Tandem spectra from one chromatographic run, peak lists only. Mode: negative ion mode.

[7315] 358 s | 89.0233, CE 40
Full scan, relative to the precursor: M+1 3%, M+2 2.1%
over 20%: 89.023
up to 5%: 60.439 71.013 83.758 87.008

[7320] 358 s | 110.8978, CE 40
over 20%: 68.995 110.898

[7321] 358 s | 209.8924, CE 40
over 20%: 61.987

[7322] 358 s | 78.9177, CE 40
over 20%: 78.918
up to 5%: 52.958

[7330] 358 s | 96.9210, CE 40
over 20%: 78.958 96.921
5 to 20%: 60.357 67.120

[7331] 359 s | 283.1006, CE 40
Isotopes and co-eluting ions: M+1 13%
over 20%: 283.101
5 to 20%: 92.927 130.888 155.989 219.139
up to 5%: 61.987 94.924 128.891 150.886 167.937 170.004 197.994 220.141 224.810

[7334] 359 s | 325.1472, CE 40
over 20%: 149.021 177.016 183.011
5 to 20%: 92.927 120.954 130.889 132.886 150.023 151.020 177.049 178.019 179.015 184.018
up to 5%: 104.958

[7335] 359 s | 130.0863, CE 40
over 20%: 61.987 130.086
5 to 20%: 77.061 102.988

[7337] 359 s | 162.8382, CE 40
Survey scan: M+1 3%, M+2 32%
over 20%: 162.838
up to 5%: 61.987

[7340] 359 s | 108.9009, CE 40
over 20%: 50.371 60.375 88.855 108.900

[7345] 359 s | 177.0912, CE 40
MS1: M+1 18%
over 20%: 61.987 69.033 71.049 92.927 119.946 141.867
5 to 20%: 80.915 149.021 177.092

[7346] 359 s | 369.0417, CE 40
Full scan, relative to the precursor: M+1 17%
over 20%: 61.987 164.962 183.011 199.004 221.025 303.100
5 to 20%: 148.967 156.901 200.006 214.080 222.024

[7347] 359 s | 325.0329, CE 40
over 20%: 149.021 177.016 183.011
5 to 20%: 92.927 120.954 130.888 132.886 170.002 178.018 179.015 184.018 217.038
up to 5%: 151.020 303.107

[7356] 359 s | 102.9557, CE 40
over 20%: 53.594

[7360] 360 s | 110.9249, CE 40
over 20%: 68.995 110.925

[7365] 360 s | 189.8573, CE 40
over 20%: 143.864
5 to 20%: 61.987 145.862 161.875 189.858
up to 5%: 102.948 144.864 163.874 166.924

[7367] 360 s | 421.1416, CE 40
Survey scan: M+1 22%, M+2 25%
over 20%: 78.958 94.924 128.891 130.889 375.241

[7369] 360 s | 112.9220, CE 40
over 20%: 68.994 112.922

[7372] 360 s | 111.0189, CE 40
over 20%: 68.995 111.021

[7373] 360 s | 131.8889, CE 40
over 20%: 131.889
5 to 20%: 80.838 82.630 115.921 116.739

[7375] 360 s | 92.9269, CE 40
over 20%: 92.927

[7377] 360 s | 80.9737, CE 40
over 20%: 80.916

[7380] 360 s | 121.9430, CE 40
over 20%: 61.987
5 to 20%: 121.944
up to 5%: 51.879

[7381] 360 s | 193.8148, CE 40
over 20%: 160.841
5 to 20%: 158.846
up to 5%: 61.987 160.891 164.963 193.815

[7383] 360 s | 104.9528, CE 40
over 20%: 52.367 55.231 86.200 92.959

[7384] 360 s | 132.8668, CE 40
over 20%: 132.866
5 to 20%: 92.024 115.920
up to 5%: 107.035

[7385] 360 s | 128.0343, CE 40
over 20%: 61.987 128.034
5 to 20%: 61.296 69.571

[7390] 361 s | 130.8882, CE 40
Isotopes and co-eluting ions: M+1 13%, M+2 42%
over 20%: 130.888
up to 5%: 61.987 115.919

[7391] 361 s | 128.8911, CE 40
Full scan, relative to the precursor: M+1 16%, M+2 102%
over 20%: 128.891
up to 5%: 61.987 66.902 103.878

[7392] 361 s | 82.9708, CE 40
over 20%: 50.992 54.891 75.059 77.910 80.068

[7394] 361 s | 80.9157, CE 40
over 20%: 80.916
up to 5%: 54.944

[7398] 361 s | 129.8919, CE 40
over 20%: 129.892
5 to 20%: 61.987 123.568

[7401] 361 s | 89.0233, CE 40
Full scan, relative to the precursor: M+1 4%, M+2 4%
over 20%: 89.023
up to 5%: 71.013 87.008

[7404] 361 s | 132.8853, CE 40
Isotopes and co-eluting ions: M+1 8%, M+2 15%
over 20%: 132.886
up to 5%: 56.957 92.024 115.919

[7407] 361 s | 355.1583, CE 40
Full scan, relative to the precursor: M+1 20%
over 20%: 199.006 355.159
5 to 20%: 183.011 297.112
up to 5%: 79.955 184.013 185.006 200.009

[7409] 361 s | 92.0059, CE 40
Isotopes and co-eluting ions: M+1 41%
over 20%: 55.081 55.784 57.958

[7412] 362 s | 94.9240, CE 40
over 20%: 94.924
5 to 20%: 78.958

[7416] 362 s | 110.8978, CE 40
over 20%: 68.995 80.060 80.072 110.898

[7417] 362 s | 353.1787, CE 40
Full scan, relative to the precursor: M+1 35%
over 20%: 183.011 353.179
5 to 20%: 184.017
up to 5%: 61.987 79.956 119.946 170.003 182.954 183.049 197.027 199.007 225.060 239.074 303.101

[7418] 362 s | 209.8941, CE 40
over 20%: 61.987
up to 5%: 127.869

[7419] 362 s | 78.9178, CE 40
over 20%: 78.918
up to 5%: 64.062

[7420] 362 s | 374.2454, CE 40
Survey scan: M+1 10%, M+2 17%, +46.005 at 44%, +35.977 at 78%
over 20%: 374.244
5 to 20%: 232.109
up to 5%: 70.989 290.188 303.069

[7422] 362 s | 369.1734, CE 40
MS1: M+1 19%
over 20%: 369.171
5 to 20%: 61.988 164.963 183.011 199.006 221.026
up to 5%: 54.020 160.840 311.160

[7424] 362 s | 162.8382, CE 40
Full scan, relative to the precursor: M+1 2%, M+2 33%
over 20%: 162.838
up to 5%: 162.889

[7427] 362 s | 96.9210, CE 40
over 20%: 78.958 96.921
5 to 20%: 67.991 68.054

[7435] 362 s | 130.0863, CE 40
over 20%: 61.987 130.086
5 to 20%: 72.966

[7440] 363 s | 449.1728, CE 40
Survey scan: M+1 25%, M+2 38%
over 20%: 65.956 78.958 80.116 85.042

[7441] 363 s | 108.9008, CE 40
over 20%: 108.901
5 to 20%: 80.069

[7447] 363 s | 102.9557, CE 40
over 20%: 51.895 55.242 74.961 88.555

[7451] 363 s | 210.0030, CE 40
over 20%: 61.987

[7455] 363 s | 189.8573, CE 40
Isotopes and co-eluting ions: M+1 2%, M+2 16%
over 20%: 143.864
5 to 20%: 61.987 145.862 161.875 189.858
up to 5%: 102.947 143.887 144.865

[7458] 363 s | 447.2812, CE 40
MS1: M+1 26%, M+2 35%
over 20%: 94.924 213.094 303.102 411.307 412.310 447.278
5 to 20%: 78.957 312.815 353.174

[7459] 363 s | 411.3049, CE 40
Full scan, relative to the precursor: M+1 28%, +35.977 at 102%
over 20%: 411.305
5 to 20%: 353.179
up to 5%: 158.128 183.013 290.223 291.230 328.273 346.285 347.287 348.295 349.304 355.189 366.304 367.310

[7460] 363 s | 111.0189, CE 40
over 20%: 68.995 111.019
5 to 20%: 80.097

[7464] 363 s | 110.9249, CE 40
over 20%: 68.994 110.925

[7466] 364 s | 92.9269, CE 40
over 20%: 92.927
up to 5%: 57.932

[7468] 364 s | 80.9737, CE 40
over 20%: 80.916
up to 5%: 80.894

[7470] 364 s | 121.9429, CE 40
over 20%: 61.987
up to 5%: 69.096 96.854 121.942

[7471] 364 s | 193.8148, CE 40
over 20%: 160.841
5 to 20%: 158.846
up to 5%: 61.987 160.877 160.890 193.815

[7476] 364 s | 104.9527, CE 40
over 20%: 59.963 61.980 75.037 76.030 90.122 102.999

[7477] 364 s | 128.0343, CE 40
over 20%: 61.987 128.034
5 to 20%: 75.352 110.341

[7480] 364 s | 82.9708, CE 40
over 20%: 52.656 74.241

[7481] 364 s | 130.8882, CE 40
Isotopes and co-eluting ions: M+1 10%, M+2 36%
over 20%: 130.888
up to 5%: 88.038 106.035

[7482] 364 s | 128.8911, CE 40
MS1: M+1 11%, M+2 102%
over 20%: 128.891
5 to 20%: 61.987

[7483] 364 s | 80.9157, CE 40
over 20%: 80.916
up to 5%: 80.060

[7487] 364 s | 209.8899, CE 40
over 20%: 61.987

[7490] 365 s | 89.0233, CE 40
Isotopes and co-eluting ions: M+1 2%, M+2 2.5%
over 20%: 89.023
up to 5%: 71.013 87.008

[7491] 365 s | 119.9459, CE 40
over 20%: 61.987
up to 5%: 119.945

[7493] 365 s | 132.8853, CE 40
over 20%: 132.886
5 to 20%: 92.024 114.956 115.920
up to 5%: 80.068

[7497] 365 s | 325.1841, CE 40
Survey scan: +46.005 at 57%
over 20%: 92.927 183.011
5 to 20%: 61.987 125.920 184.016 197.027

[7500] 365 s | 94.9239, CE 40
over 20%: 94.924
5 to 20%: 78.958
up to 5%: 79.955

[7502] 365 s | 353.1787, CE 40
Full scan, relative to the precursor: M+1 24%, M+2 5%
over 20%: 183.011 353.179
5 to 20%: 184.016
up to 5%: 61.988 89.918 119.945 170.003 182.972 197.027 199.006 239.077

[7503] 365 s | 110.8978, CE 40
over 20%: 68.994 80.079 110.898

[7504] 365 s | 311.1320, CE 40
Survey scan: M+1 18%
over 20%: 119.946 155.988 183.012 247.170
5 to 20%: 61.987 92.926 93.033 120.019 184.016 248.175 251.845

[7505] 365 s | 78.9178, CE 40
over 20%: 78.918
up to 5%: 78.958

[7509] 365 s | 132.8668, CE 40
over 20%: 132.866
5 to 20%: 92.024 99.925 115.920
up to 5%: 100.934

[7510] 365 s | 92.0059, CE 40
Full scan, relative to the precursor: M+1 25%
over 20%: 58.841

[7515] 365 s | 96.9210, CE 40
over 20%: 78.958 96.921
5 to 20%: 63.246

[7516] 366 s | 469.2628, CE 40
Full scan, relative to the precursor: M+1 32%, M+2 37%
over 20%: 411.305 469.262
5 to 20%: 412.307
up to 5%: 50.035 61.988 290.227 303.101 347.289 348.296

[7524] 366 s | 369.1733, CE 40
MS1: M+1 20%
over 20%: 199.007 369.173
5 to 20%: 183.011
up to 5%: 61.987 80.067 119.943 213.028 216.945 221.024 311.128

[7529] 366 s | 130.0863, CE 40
over 20%: 61.987 130.086

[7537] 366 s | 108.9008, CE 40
over 20%: 71.448 108.901

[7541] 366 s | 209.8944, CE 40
over 20%: 61.987

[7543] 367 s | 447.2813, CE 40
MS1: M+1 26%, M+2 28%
over 20%: 213.069 303.096 411.307 412.309 447.282
5 to 20%: 80.076 92.926 94.923

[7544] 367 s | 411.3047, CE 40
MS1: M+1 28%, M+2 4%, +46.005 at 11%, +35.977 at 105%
over 20%: 411.305
up to 5%: 98.068 183.011 290.221 291.229 328.271 346.280 347.289 348.298 349.300 353.180 355.191 366.308 367.316

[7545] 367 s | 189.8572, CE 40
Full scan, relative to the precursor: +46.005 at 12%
over 20%: 143.864
5 to 20%: 61.987 145.862 161.874 189.858
up to 5%: 102.947 144.866 163.872

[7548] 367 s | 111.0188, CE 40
over 20%: 68.994 111.019

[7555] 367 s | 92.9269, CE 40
over 20%: 92.927
up to 5%: 92.905

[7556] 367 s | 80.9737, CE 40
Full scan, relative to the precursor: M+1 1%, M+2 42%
over 20%: 80.916

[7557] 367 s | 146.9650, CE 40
over 20%: 61.987
up to 5%: 104.958 120.954

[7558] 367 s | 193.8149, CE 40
over 20%: 160.841
5 to 20%: 158.846
up to 5%: 193.815

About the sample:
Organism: Homo sapiens
MS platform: Thermo Q Exactive HF-X Orbitrap
Preparation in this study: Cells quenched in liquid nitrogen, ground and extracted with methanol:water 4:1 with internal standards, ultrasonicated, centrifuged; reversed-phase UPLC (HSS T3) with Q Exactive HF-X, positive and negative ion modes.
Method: negative ion mode
Strain: SNU-668 Erastin-resistant
Material: gastric cancer cells
Genotype: non-targeting control shRNA
Sample: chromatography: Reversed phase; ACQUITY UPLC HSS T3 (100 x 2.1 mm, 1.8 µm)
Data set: Metabolomic Profiling of Gastric Cancer Post-ESRP1 Gene Knockout
